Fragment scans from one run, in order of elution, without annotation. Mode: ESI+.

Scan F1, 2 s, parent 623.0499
strong (>30%): 477.990 540.007 558.017
medium (5-30%): 289.943 331.953 351.959 393.971 413.978 415.973 455.988 457.984 475.994 478.987 541.008
weak (<5%): 125.991 269.936 274.932 287.948 290.928 291.939 309.951 311.947 329.958 333.950 349.964 352.945 353.955 371.968 373.963 391.975 395.966 414.965 416.960 494.004 559.020 602.026

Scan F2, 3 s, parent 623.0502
strong (>30%): 477.989 540.005 558.018
medium (5-30%): 289.943 331.953 351.958 393.972 413.978 415.972 455.987 457.981 475.994 541.010
weak (<5%): 353.957 559.019

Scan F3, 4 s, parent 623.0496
strong (>30%): 477.990 540.007 558.016
medium (5-30%): 331.952 351.960 393.971 413.978 415.972 455.987 457.985 475.994 541.009
weak (<5%): 290.927 395.964

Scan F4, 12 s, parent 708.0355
strong (>30%): 72.080 89.107
medium (5-30%): 90.110 582.017 602.023 603.022 688.013 690.005 691.005 692.006 705.979

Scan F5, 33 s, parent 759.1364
strong (>30%): 121.064 622.029
medium (5-30%): 138.091 623.032
weak (<5%): 122.067 624.038

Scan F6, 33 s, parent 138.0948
strong (>30%): 77.038 91.053 103.053
medium (5-30%): 65.038 78.044 94.042 95.048 102.046 105.044 121.065
weak (<5%): 104.059

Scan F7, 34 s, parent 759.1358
strong (>30%): 121.064 622.028
medium (5-30%): 138.090 623.032
weak (<5%): 122.069 624.035

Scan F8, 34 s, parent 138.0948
strong (>30%): 77.038 91.054 103.054 105.044
medium (5-30%): 65.039 78.043 92.058 95.048 102.047 104.057
weak (<5%): 93.069

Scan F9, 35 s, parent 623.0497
strong (>30%): 477.988 540.005 558.017
medium (5-30%): 289.943 331.953 393.971 413.976 415.971 455.987 457.985 475.993 541.010
weak (<5%): 125.991 269.938 351.961 373.963

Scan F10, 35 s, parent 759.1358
strong (>30%): 121.065 622.029
medium (5-30%): 138.091 623.030
weak (<5%): 122.068 139.094 624.034

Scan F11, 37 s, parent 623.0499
strong (>30%): 477.989 540.005 558.016
medium (5-30%): 331.954 351.960 393.970 413.975 415.974 455.989 457.984 475.995 541.008
weak (<5%): 289.942

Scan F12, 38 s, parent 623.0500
strong (>30%): 477.990 540.006 558.018
medium (5-30%): 331.952 351.959 393.971 413.977 415.973 455.986 475.993 541.008
weak (<5%): 457.985

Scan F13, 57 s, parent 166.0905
strong (>30%): 77.039 103.054 120.080
medium (5-30%): 91.054 93.070 95.048 102.047 104.057 105.044
weak (<5%): 78.045 79.054 84.959 92.059 118.064 119.071

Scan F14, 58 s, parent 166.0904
strong (>30%): 77.038 103.054 120.080
medium (5-30%): 79.054 91.054 95.049 104.057 105.044 119.072
weak (<5%): 93.070 102.047 118.064 121.084

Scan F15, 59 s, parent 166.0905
strong (>30%): 77.038 91.054 103.054 120.080
medium (5-30%): 79.053 93.071 95.049 102.046 104.057 105.045 118.064
weak (<5%): 78.041 84.960 92.058 119.072

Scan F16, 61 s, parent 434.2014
strong (>30%): 127.086 169.097 201.069
medium (5-30%): 72.081 84.081 107.994 112.039 112.109 128.089 129.137 141.100 145.156 151.088 153.103 155.117 159.056 173.036 173.074 183.115 193.047 200.084 200.139 211.152 226.172 227.161 240.170 257.197 267.187 272.144 281.141 304.109 306.130 323.153 392.175 393.187 407.204

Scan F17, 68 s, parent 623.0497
strong (>30%): 477.989 540.006 558.017
medium (5-30%): 331.953 351.959 393.971 413.976 415.973 455.989 457.983 475.993 541.009
weak (<5%): 478.981

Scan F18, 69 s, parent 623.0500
strong (>30%): 477.988 540.006 558.018
medium (5-30%): 289.944 331.954 351.959 393.970 413.978 415.972 455.987 457.982 475.994 541.010
weak (<5%): 478.991

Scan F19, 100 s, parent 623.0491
strong (>30%): 477.990 540.006 558.017
medium (5-30%): 331.955 351.959 393.971 413.977 415.972 455.988 457.981 475.994 541.008
weak (<5%): 289.944 333.952 353.957 373.964

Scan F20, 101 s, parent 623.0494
strong (>30%): 477.989 540.007 558.017
medium (5-30%): 331.951 351.960 353.956 393.970 413.976 415.972 455.986 457.984 475.995 541.010
weak (<5%): 289.943

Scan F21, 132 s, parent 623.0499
strong (>30%): 477.989 540.007
medium (5-30%): 331.954 351.959 393.970 413.977 415.974 455.988 457.984 475.995 541.007 558.016

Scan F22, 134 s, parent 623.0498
strong (>30%): 477.990 540.006 558.017
medium (5-30%): 331.954 351.959 393.970 413.977 415.973 455.990 475.993 478.988 541.009
weak (<5%): 353.956 457.980

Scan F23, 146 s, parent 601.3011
strong (>30%): 244.130
medium (5-30%): 72.081 130.045 147.075 201.121 227.105 229.116 245.132
weak (<5%): 199.105 246.152

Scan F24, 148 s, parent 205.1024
strong (>30%): 115.054 117.057 118.064 143.073
medium (5-30%): 91.053 103.055 116.057 130.065 132.080 142.065 144.080 146.059 155.059 170.062
weak (<5%): 90.045 105.044 105.068 119.065 131.072 141.056 159.093

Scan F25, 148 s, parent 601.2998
strong (>30%): 147.076 244.128
medium (5-30%): 130.049 148.077 201.122 209.091 227.111 229.115 245.130 373.169
weak (<5%): 70.065 102.055 228.110 259.092 260.089 297.190 337.142 355.158 358.162 502.216

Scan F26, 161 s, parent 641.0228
strong (>30%): 602.022 622.037 639.270

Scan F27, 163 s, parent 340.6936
strong (>30%): 70.064 120.079 207.113
medium (5-30%): 84.043 84.082 110.068 121.085 129.102 130.086 144.080 145.059 147.112 162.090 163.093 171.111 172.116 175.115 181.098 182.081 185.092 199.107 208.116 210.083 221.112 230.149 248.161

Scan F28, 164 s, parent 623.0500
strong (>30%): 477.990 540.006
medium (5-30%): 331.955 351.960 393.970 413.976 415.972 455.989 475.993 541.010 558.019
weak (<5%): 353.956 395.962 457.982

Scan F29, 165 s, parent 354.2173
strong (>30%): 129.101 136.075
medium (5-30%): 72.080 116.069 119.052 137.080 143.118 147.041 181.094 239.145 240.136 256.162 273.160 339.208
weak (<5%): 84.081 92.058 120.052 136.039 149.053 186.126 190.126 228.170 292.128 295.175 300.244 311.198 321.332 328.236

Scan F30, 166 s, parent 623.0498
strong (>30%): 477.989 540.007
medium (5-30%): 331.953 351.960 393.970 413.978 415.972 455.987 457.983 475.991 541.013 558.016
weak (<5%): 373.962 478.991

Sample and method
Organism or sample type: Homo sapiens
Mass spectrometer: maXis
Preparation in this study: Stool extracted overnight at 4 C in 70% methanol with sulfamethoxazole standard, diluted 1:4; Kinetex C18 UPLC, Bruker maxis qTOF, positive mode, data-dependent MS2.
Clinical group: Crohn's disease
Material: feces
Dataset: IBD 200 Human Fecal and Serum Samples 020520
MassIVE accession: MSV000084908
